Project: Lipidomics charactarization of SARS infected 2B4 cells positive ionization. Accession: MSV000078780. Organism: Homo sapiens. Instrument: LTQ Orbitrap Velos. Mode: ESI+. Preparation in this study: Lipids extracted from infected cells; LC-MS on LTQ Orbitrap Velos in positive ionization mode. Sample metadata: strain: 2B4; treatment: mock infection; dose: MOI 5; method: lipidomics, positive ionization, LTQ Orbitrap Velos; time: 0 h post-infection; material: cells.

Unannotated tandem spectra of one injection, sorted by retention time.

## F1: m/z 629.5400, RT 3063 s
611.6078 | 7
573.5554 | 6
345.2446 | 25
343.2913 | 22
342.2752 | 39
341.2950 | 100
289.2409 | 6
271.1881 | 10
267.2456 | 4
264.3038 | 5

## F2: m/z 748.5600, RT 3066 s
730.5540 | 4
608.2548 | 4
607.5884 | 100
606.6238 | 13
605.6055 | 9
385.2682 | 6
364.2416 | 17
186.0144 | 4
184.9996 | 12
184.0215 | 51

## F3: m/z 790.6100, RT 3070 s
649.5469 | 11
605.6023 | 99
406.3982 | 4
186.0479 | 9
185.0176 | 27
184.0354 | 100

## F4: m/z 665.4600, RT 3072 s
610.1274 | 4
609.4348 | 100
608.5247 | 23
553.3887 | 12
552.3882 | 5

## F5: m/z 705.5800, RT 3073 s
687.6866 | 11
649.4253 | 19
564.6062 | 10
366.2715 | 4
365.2709 | 3
184.9922 | 8
184.0266 | 100

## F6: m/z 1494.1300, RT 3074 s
788.7468 | 28
762.6418 | 34
761.6063 | 22
760.6086 | 94
748.6522 | 29
747.7716 | 21
746.6395 | 17
734.6172 | 100
732.6570 | 26
706.5927 | 17

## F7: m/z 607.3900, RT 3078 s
552.0677 | 5
551.3539 | 100
495.3071 | 11

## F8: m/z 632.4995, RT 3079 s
615.5031 | 51
614.7961 | 43
577.4033 | 28
559.4484 | 38
558.7891 | 16
503.2083 | 100
447.1634 | 22
347.2651 | 10
341.2566 | 16
293.2509 | 9

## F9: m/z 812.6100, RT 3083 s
753.5480 | 13
752.5729 | 9
628.4764 | 4
627.5554 | 100
184.9917 | 4
184.0008 | 57

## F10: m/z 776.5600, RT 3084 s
758.5612 | 17
733.5208 | 15
635.5952 | 7
591.5614 | 10
577.5548 | 5
392.2697 | 100
390.2507 | 11
387.2655 | 4
385.2636 | 35
183.9963 | 26

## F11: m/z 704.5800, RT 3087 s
686.6188 | 24
648.5178 | 17
563.5841 | 30
366.2570 | 15
365.2499 | 27
364.2620 | 18
341.2760 | 5
340.2750 | 7
184.9871 | 18
184.0226 | 100

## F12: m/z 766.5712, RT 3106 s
748.5930 | 15
707.5390 | 12
625.5542 | 70
406.2959 | 100
389.3098 | 3
378.2428 | 8
361.2502 | 24
183.9975 | 30

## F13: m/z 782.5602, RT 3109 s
764.6292 | 4
724.6082 | 3
723.5339 | 100
641.6153 | 31
627.5788 | 10
599.5357 | 16
394.3055 | 4
393.2788 | 6
392.3044 | 5
184.0078 | 60

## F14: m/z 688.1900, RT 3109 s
363.0196 | 49
362.0232 | 47
361.0232 | 100
360.0255 | 40
359.0271 | 33
343.0121 | 46
287.0047 | 40
227.0372 | 30
225.0409 | 31
149.0438 | 55

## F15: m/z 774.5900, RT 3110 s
756.5276 | 3
731.5327 | 19
633.6066 | 18
390.2665 | 17
385.2770 | 5
184.9726 | 9
184.0135 | 100

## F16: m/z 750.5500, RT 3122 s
732.5717 | 30
609.5646 | 15
392.2738 | 33
390.2830 | 65
387.2910 | 45
365.2450 | 6
364.2516 | 100
361.2571 | 17
359.2823 | 10
184.0274 | 7

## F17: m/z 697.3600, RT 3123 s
680.3853 | 70
679.6566 | 20
641.5121 | 100
599.5313 | 4
585.4824 | 5
573.6111 | 5
551.5914 | 5
340.0798 | 18
323.3014 | 96
305.3463 | 17

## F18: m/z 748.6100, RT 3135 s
730.5164 | 7
607.5872 | 27
606.6027 | 4
385.2563 | 13
364.2548 | 33
186.0232 | 7
185.0008 | 21
184.0224 | 100

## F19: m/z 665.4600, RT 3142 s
610.1176 | 5
609.4450 | 100
608.5219 | 22
553.3741 | 11
552.3849 | 5

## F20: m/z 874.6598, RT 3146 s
857.8469 | 7
856.6089 | 5
815.6475 | 5
733.7380 | 5
689.6944 | 100
603.6124 | 5
601.6431 | 5
575.5272 | 13
564.4359 | 5
184.0204 | 91

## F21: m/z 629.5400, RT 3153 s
611.4397 | 13
573.5819 | 6
377.2403 | 6
345.2585 | 25
343.2903 | 24
342.2918 | 46
341.2761 | 100
289.2324 | 8
271.1960 | 8
262.2218 | 8

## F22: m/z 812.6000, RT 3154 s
753.5356 | 9
752.5752 | 15
725.5428 | 4
628.5842 | 4
627.5657 | 100
185.0006 | 4
183.9962 | 52

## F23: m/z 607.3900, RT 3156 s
551.9807 | 4
551.3491 | 100
495.3006 | 10

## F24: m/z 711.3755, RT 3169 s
694.2229 | 91
655.5334 | 13
613.5641 | 3
587.5170 | 3
339.9590 | 20
337.2917 | 100
319.3083 | 22

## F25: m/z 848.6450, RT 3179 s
789.6842 | 4
788.6270 | 5
747.6292 | 4
707.6304 | 21
663.6854 | 5
577.5527 | 5
549.5898 | 5
184.0084 | 100

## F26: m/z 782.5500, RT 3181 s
764.6370 | 3
723.5237 | 39
642.2667 | 4
641.6077 | 100
599.5328 | 6
394.3154 | 5
393.2991 | 10
392.2946 | 7
390.3117 | 5
184.0148 | 22

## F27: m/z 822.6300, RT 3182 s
763.6212 | 24
762.6086 | 4
681.6219 | 97
637.6196 | 5
551.6380 | 4
549.5331 | 4
526.3576 | 4
184.0316 | 100

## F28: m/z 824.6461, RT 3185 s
765.5950 | 14
764.6020 | 7
683.6370 | 51
641.6426 | 3
639.7003 | 5
625.5380 | 6
551.5552 | 5
184.9214 | 5
184.0096 | 100

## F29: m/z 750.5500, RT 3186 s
732.5493 | 29
609.5496 | 15
392.2537 | 30
390.2622 | 67
387.2812 | 46
365.2684 | 7
364.2396 | 100
361.2477 | 16
359.2266 | 8
184.0123 | 11

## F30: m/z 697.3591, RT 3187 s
680.3718 | 84
679.7329 | 24
678.9531 | 4
642.1127 | 4
641.5118 | 99
585.4299 | 11
573.5001 | 5
339.9845 | 22
323.3174 | 100
305.3142 | 18

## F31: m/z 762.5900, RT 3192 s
621.5781 | 3
577.5558 | 15
186.0425 | 6
185.0094 | 19
184.0125 | 100

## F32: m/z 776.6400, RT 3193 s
758.5392 | 7
733.5297 | 3
652.6374 | 3
591.6291 | 3
392.2623 | 41
390.2463 | 6
385.2423 | 14
186.0182 | 8
184.9862 | 24
183.9917 | 100

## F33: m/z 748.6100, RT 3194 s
730.5623 | 8
607.5871 | 30
606.6080 | 4
390.2610 | 3
385.2535 | 17
364.2477 | 41
186.0194 | 4
185.0101 | 11
184.0275 | 100

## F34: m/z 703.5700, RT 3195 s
685.5908 | 25
365.2381 | 35
364.2552 | 41
340.2673 | 11
339.2608 | 9
184.8983 | 3
184.0186 | 100

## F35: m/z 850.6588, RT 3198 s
709.6282 | 4
651.5541 | 13
577.6110 | 8
551.6251 | 6
184.9184 | 4
184.0001 | 100

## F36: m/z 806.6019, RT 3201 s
788.6301 | 17
665.6058 | 35
446.3345 | 100
420.3159 | 3
415.3242 | 8
392.2759 | 17
361.2482 | 16
184.0041 | 10

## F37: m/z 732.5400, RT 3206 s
714.5894 | 28
591.5838 | 57
394.2852 | 58
393.2879 | 94
392.2902 | 55
365.2498 | 5
341.2669 | 13
340.2698 | 24
339.2559 | 13
184.0119 | 100

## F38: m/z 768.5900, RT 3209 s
709.5343 | 13
628.1975 | 5
627.5405 | 100
406.2946 | 3
392.2755 | 14
377.2836 | 5
183.9957 | 20

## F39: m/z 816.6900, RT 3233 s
798.7117 | 14
797.7391 | 3
757.5249 | 10
631.6094 | 29
186.0076 | 9
184.9963 | 17
184.0221 | 100

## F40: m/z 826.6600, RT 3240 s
767.5588 | 4
685.6530 | 4
641.6712 | 3
627.5656 | 62
184.9963 | 11
184.0052 | 100

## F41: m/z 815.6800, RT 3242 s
797.7277 | 24
796.7347 | 6
630.5853 | 9
185.9943 | 6
184.9947 | 23
184.0272 | 100

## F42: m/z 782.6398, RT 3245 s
764.6436 | 7
723.5231 | 35
641.6051 | 24
620.6042 | 44
604.6296 | 11
602.5984 | 100
422.3232 | 7
421.3188 | 12
420.3082 | 7
184.0132 | 20

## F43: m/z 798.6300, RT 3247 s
780.5448 | 4
755.5687 | 8
739.5681 | 39
738.6030 | 24
657.6157 | 46
613.5588 | 6
460.2498 | 6
459.2390 | 5
185.0131 | 5
184.0224 | 100

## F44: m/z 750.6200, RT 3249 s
732.5884 | 21
609.5110 | 8
392.2706 | 19
390.2631 | 47
387.2714 | 32
364.2511 | 70
361.2502 | 13
186.0123 | 12
184.9908 | 28
184.0056 | 100

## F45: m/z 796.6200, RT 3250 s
738.5944 | 4
737.6078 | 100
736.6473 | 4
655.6011 | 50
616.6948 | 5
613.6490 | 4
184.0521 | 57

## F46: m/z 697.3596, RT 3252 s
680.3839 | 82
679.6610 | 35
641.5069 | 52
599.5504 | 4
585.3646 | 5
573.5436 | 7
529.4360 | 4
339.9841 | 24
323.2932 | 100
305.2451 | 20

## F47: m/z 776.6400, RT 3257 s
758.5933 | 11
652.6562 | 12
635.5935 | 7
591.5760 | 9
392.3058 | 60
390.3010 | 10
385.2828 | 22
186.0369 | 9
185.0114 | 26
184.0174 | 100

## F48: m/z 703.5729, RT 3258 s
685.6045 | 21
365.2160 | 26
364.2488 | 27
340.2588 | 8
339.2546 | 8
184.0084 | 100

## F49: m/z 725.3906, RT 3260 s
709.4197 | 74
708.6886 | 17
666.5330 | 8
365.2535 | 9
364.2579 | 25
352.3455 | 100
351.3757 | 37
340.0109 | 20
334.3472 | 26
333.3630 | 9

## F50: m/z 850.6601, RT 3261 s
790.6943 | 4
709.6424 | 40
651.5574 | 19
577.5513 | 13
551.5175 | 8
184.0099 | 100

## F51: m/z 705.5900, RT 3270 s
687.6198 | 14
564.5480 | 4
393.3021 | 15
392.2889 | 15
365.2321 | 4
364.2368 | 3
185.0212 | 6
184.0250 | 100

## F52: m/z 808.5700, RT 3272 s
790.6384 | 5
749.5273 | 21
667.6214 | 100
646.6106 | 39
630.6525 | 10
628.6349 | 98
616.6043 | 6
446.3289 | 7
421.3167 | 5
183.9989 | 35

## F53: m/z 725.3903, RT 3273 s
708.2738 | 62
351.9542 | 4
351.3309 | 100
339.9832 | 21
333.3262 | 23

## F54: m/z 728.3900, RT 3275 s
711.1542 | 100
669.5294 | 21
392.3042 | 46
390.2785 | 79
354.3660 | 17
353.3801 | 18
352.3611 | 74
351.3644 | 23
339.3193 | 19
334.3379 | 21

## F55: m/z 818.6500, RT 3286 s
800.6949 | 6
759.6022 | 12
677.6674 | 5
633.5911 | 31
434.3198 | 10
186.0045 | 5
185.0156 | 21
184.0054 | 100

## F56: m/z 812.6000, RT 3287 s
753.5741 | 14
752.6027 | 17
725.5432 | 4
671.6846 | 4
628.5954 | 4
627.5739 | 100
605.6617 | 4
207.9268 | 3
185.0020 | 3
184.0271 | 42

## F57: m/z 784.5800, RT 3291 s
766.6962 | 6
725.5362 | 32
724.5445 | 24
643.6121 | 19
601.5526 | 4
600.5220 | 4
393.2826 | 5
392.2769 | 4
184.9825 | 4
183.9972 | 100

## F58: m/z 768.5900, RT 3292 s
725.5106 | 3
709.5220 | 15
628.2753 | 3
627.5540 | 100
184.0101 | 25

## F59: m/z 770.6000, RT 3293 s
752.6424 | 6
727.5426 | 8
711.5648 | 83
710.6359 | 10
629.5832 | 98
628.5820 | 6
446.3409 | 5
432.3362 | 10
390.2460 | 7
184.0262 | 100

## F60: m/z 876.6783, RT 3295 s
859.7249 | 12
858.5581 | 5
817.6243 | 4
735.6870 | 100
691.7437 | 10
605.6531 | 4
603.5853 | 38
577.5469 | 69
575.4886 | 4
184.0081 | 93

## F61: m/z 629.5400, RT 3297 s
611.6195 | 62
610.6431 | 36
345.2529 | 23
343.2950 | 22
342.2941 | 46
341.2879 | 100
271.2128 | 8
264.2380 | 12
263.2065 | 12
262.2263 | 31

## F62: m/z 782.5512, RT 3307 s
599.4968 | 8
577.5142 | 5
392.2893 | 3
391.3176 | 13
363.2866 | 9
264.2667 | 3
184.0720 | 100
146.9806 | 11

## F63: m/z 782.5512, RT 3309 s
764.6399 | 20
723.5246 | 100
641.6139 | 38
602.5943 | 11
599.5458 | 17
420.3260 | 60
392.2847 | 81
391.3217 | 29
363.2568 | 14
184.0148 | 41

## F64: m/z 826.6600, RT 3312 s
767.5487 | 6
686.4797 | 4
685.6474 | 100
684.7436 | 7
683.6392 | 4
627.5813 | 77
184.0168 | 35

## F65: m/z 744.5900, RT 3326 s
726.6070 | 8
604.1592 | 5
603.5553 | 83
504.3582 | 7
420.3025 | 6
406.3007 | 24
392.2853 | 15
378.2625 | 8
339.2469 | 5
184.0226 | 100

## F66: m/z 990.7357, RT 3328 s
972.8135 | 100
854.5627 | 47
844.5560 | 13
828.8342 | 17
810.5621 | 23
766.5999 | 12
709.5556 | 13
689.8553 | 19
667.4838 | 13
648.5900 | 22

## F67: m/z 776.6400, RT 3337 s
758.5905 | 19
652.6102 | 9
635.5778 | 33
591.5581 | 31
577.5339 | 11
392.2665 | 100
390.2467 | 18
385.2624 | 35
184.9948 | 21
184.0037 | 80

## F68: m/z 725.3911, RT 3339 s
708.3910 | 48
707.7325 | 37
666.4903 | 40
365.2216 | 66
364.2311 | 76
362.2249 | 21
361.2363 | 18
351.3030 | 100
339.9671 | 21
333.2850 | 21

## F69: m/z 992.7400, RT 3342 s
983.5208 | 22
975.7371 | 24
974.8027 | 72
969.2199 | 21
933.9444 | 18
907.5996 | 18
857.5798 | 22
856.5199 | 100
792.6006 | 32
635.5299 | 19

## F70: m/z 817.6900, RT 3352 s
799.7607 | 8
632.6022 | 11
186.0453 | 4
185.0275 | 19
184.0447 | 100

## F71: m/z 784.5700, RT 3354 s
766.6550 | 6
725.5624 | 48
724.5685 | 18
643.6678 | 57
601.6182 | 6
393.3561 | 5
392.4184 | 5
390.2927 | 5
185.0577 | 4
184.0435 | 100

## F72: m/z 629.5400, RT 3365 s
612.6554 | 7
611.5902 | 8
345.2507 | 28
343.2896 | 26
342.2926 | 40
341.2868 | 100
289.1898 | 7
271.2021 | 10
265.2360 | 16
264.2511 | 43

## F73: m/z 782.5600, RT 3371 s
764.6619 | 6
723.5262 | 100
641.6404 | 19
602.6639 | 7
599.5844 | 18
420.3486 | 20
392.2997 | 16
391.3304 | 6
363.2942 | 4
184.0623 | 39

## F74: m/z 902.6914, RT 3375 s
902.6938 | 14
885.9072 | 6
843.6451 | 4
603.5195 | 21
592.5441 | 8
183.9745 | 100

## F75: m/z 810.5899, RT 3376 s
751.5811 | 100
750.6196 | 27
669.6605 | 29
648.6761 | 12
630.6621 | 26
627.5815 | 15
625.5511 | 22
421.3413 | 19
420.3317 | 14
184.0293 | 93

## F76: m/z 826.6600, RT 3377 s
808.6439 | 3
767.6234 | 6
725.6365 | 3
685.6332 | 38
627.5627 | 100
184.0132 | 67

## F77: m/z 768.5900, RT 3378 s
725.5510 | 5
709.5386 | 19
627.5738 | 100
184.0100 | 29

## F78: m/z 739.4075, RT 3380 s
722.3824 | 51
721.4781 | 10
603.5886 | 16
598.5118 | 8
475.3162 | 9
378.3272 | 10
365.3354 | 100
347.3220 | 25
339.9875 | 18
265.1962 | 9

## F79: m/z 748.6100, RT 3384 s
730.5674 | 6
607.5965 | 19
385.2691 | 12
364.2576 | 31
185.0170 | 5
184.0441 | 100

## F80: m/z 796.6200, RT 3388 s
779.5328 | 10
778.5772 | 7
737.5464 | 82
655.5986 | 86
634.6936 | 14
616.5980 | 39
523.4956 | 8
459.2402 | 13
392.2931 | 10
184.0077 | 100

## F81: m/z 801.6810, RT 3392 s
784.7313 | 19
759.5828 | 8
661.7147 | 12
640.7017 | 6
617.5340 | 4
603.5634 | 9
184.9865 | 15
184.0293 | 100

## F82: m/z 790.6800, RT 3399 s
772.7004 | 4
649.5459 | 10
605.5709 | 100
184.9784 | 11
184.0203 | 72

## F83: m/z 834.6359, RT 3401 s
816.6669 | 12
693.6712 | 6
475.0429 | 5
474.3784 | 100
361.2649 | 14
184.0119 | 5

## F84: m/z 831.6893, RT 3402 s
813.7324 | 34
788.6044 | 3
773.5381 | 10
772.5203 | 5
745.6293 | 3
705.6124 | 5
669.7571 | 28
668.6916 | 4
184.9549 | 3
184.0237 | 100

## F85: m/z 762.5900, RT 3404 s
577.5542 | 14
186.0025 | 7
184.9892 | 21
184.0226 | 100

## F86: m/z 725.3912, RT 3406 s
708.4061 | 38
707.6753 | 46
669.4797 | 18
666.5097 | 58
365.2364 | 73
364.2122 | 100
362.2565 | 27
361.2523 | 20
351.3253 | 81
333.3315 | 17

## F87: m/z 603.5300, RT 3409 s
585.5247 | 10
529.5107 | 19
341.2844 | 41
321.3296 | 22
319.2354 | 16
267.2109 | 10
265.2073 | 100
264.2146 | 42
263.1946 | 13
247.1838 | 14

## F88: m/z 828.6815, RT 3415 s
810.7224 | 33
769.5146 | 6
687.6838 | 7
666.7466 | 4
648.6652 | 6
629.5700 | 17
185.0288 | 4
184.0101 | 100

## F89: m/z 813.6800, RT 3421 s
795.6593 | 21
754.6605 | 7
651.6462 | 25
650.6323 | 15
649.6454 | 8
633.6348 | 48
632.6494 | 32
631.6251 | 23
628.5330 | 60
183.9860 | 100

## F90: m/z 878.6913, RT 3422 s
819.6656 | 5
737.7535 | 11
605.5994 | 12
592.5287 | 5
579.5684 | 10
578.5983 | 3
577.6215 | 9
184.8741 | 4
184.0122 | 100

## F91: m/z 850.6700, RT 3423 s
850.6683 | 100
184.0721 | 21

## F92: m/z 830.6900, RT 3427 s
812.7047 | 49
788.7002 | 5
787.6115 | 14
771.5142 | 12
689.7277 | 15
668.6777 | 17
645.6306 | 6
446.3322 | 5
185.0088 | 13
184.0116 | 100

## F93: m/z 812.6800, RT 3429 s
650.6512 | 42
649.6724 | 33
648.6949 | 8
634.6501 | 10
633.6523 | 9
632.6580 | 100
631.6869 | 73
630.6960 | 20
627.5842 | 18
184.0060 | 6

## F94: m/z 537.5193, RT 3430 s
537.5159 | 44
521.1667 | 19
520.1708 | 100
519.2675 | 18
504.1109 | 29
297.2538 | 29
281.2066 | 94
263.2132 | 22
225.1885 | 33
155.0906 | 18

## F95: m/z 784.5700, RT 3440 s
766.6910 | 20
725.5644 | 17
724.5750 | 13
643.6414 | 8
446.3656 | 14
395.3663 | 7
393.3482 | 39
392.3232 | 100
390.2916 | 23
184.0387 | 53

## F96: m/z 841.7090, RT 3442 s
823.7352 | 31
717.7455 | 3
656.5989 | 17
184.0107 | 100

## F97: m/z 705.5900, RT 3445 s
687.6319 | 10
579.3982 | 33
453.2335 | 3
185.0118 | 7
184.0372 | 100

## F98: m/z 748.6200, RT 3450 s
730.5511 | 7
607.5825 | 14
390.2604 | 3
385.2668 | 14
364.2432 | 36
185.0056 | 6
184.0235 | 100

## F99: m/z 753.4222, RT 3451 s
736.4320 | 36
735.7734 | 16
709.5411 | 5
393.2723 | 22
392.2833 | 29
379.3730 | 100
364.2668 | 5
362.2438 | 6
361.3472 | 40
339.9917 | 18

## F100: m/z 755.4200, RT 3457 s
738.2838 | 93
696.4991 | 18
695.4859 | 20
392.2699 | 15
381.3605 | 76
380.3611 | 48
379.3693 | 100
363.3434 | 29
361.3399 | 28
341.9938 | 18

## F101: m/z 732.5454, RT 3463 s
714.5994 | 10
591.5981 | 13
420.3260 | 18
393.2738 | 4
392.2827 | 34
369.3355 | 4
364.2456 | 11
341.2486 | 7
183.9961 | 100

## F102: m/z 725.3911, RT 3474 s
708.3852 | 37
707.5610 | 39
666.5253 | 64
365.2405 | 76
364.2381 | 100
362.2879 | 29
361.2738 | 23
351.3327 | 63
340.0587 | 13
333.3184 | 14

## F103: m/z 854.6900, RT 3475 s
837.7172 | 4
836.7191 | 4
796.6878 | 6
795.6405 | 12
794.6567 | 7
713.6856 | 23
655.6924 | 10
184.9797 | 6
184.0226 | 100

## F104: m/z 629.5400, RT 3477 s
612.5983 | 11
611.4781 | 8
345.2486 | 28
343.2954 | 25
342.2851 | 43
341.2833 | 100
289.2716 | 6
271.2075 | 10
267.2104 | 4
264.2404 | 14

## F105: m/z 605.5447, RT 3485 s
587.6469 | 100
586.6637 | 20
575.6280 | 15
341.3123 | 7
321.2596 | 7
282.2374 | 6
267.2377 | 10
265.2255 | 64
264.2394 | 56
247.2061 | 6

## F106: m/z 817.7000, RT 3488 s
799.7227 | 27
798.6884 | 5
632.6234 | 7
186.0165 | 8
185.0014 | 23
184.0157 | 100

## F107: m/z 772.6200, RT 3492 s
754.7087 | 6
729.5527 | 10
631.5930 | 18
504.4196 | 3
460.3317 | 3
392.2900 | 12
381.3918 | 4
378.2604 | 7
184.0131 | 100

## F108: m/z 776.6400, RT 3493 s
758.5688 | 7
635.6113 | 9
591.5889 | 17
577.5383 | 6
392.2974 | 32
390.2852 | 9
385.2769 | 12
371.0334 | 5
185.0081 | 8
184.0260 | 100

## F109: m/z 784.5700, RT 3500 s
766.6630 | 10
725.5187 | 31
724.5580 | 12
643.6069 | 7
448.4079 | 6
446.3249 | 10
393.3011 | 12
392.2618 | 29
390.2631 | 11
183.9850 | 100

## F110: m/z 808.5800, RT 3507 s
790.6519 | 15
749.5422 | 87
667.7213 | 19
628.7101 | 13
625.5474 | 15
537.5721 | 11
448.3674 | 47
420.3213 | 21
392.3878 | 11
184.0165 | 100

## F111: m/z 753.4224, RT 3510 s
736.4304 | 34
735.7672 | 17
612.6633 | 4
393.2816 | 17
392.2879 | 21
379.3463 | 100
365.3703 | 3
362.2078 | 4
361.3464 | 35
340.0220 | 17

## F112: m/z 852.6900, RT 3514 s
852.6848 | 28
711.6218 | 8
518.5806 | 5
449.3676 | 6
444.8911 | 5
425.3957 | 17
299.8441 | 6
270.7320 | 6
226.2355 | 5
184.0720 | 100

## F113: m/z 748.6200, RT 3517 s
730.5164 | 12
607.5599 | 15
563.5974 | 4
390.2590 | 4
385.2450 | 21
364.2323 | 57
185.0009 | 6
183.9963 | 100

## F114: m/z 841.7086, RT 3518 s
823.7526 | 26
783.6075 | 4
782.6602 | 10
781.6506 | 8
679.7424 | 12
656.6129 | 37
184.0456 | 100

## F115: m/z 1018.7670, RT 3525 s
1001.9465 | 30
1000.7508 | 67
983.8050 | 25
983.1632 | 35
933.4871 | 100
882.6157 | 31
859.7011 | 28
755.0077 | 28
681.1194 | 25
420.2487 | 24

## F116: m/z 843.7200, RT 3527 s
825.7083 | 29
785.5729 | 9
784.6140 | 5
702.6353 | 4
658.6731 | 5
506.3127 | 4
505.2805 | 12
459.2213 | 4
184.9946 | 5
184.0113 | 100

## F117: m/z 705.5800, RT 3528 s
687.5634 | 11
579.3731 | 21
185.0074 | 6
184.0024 | 100

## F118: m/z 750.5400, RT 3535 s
732.5541 | 29
609.5562 | 15
392.2605 | 24
390.2578 | 68
387.2563 | 44
365.2795 | 5
364.2441 | 100
361.2405 | 17
359.2123 | 5
183.9986 | 14
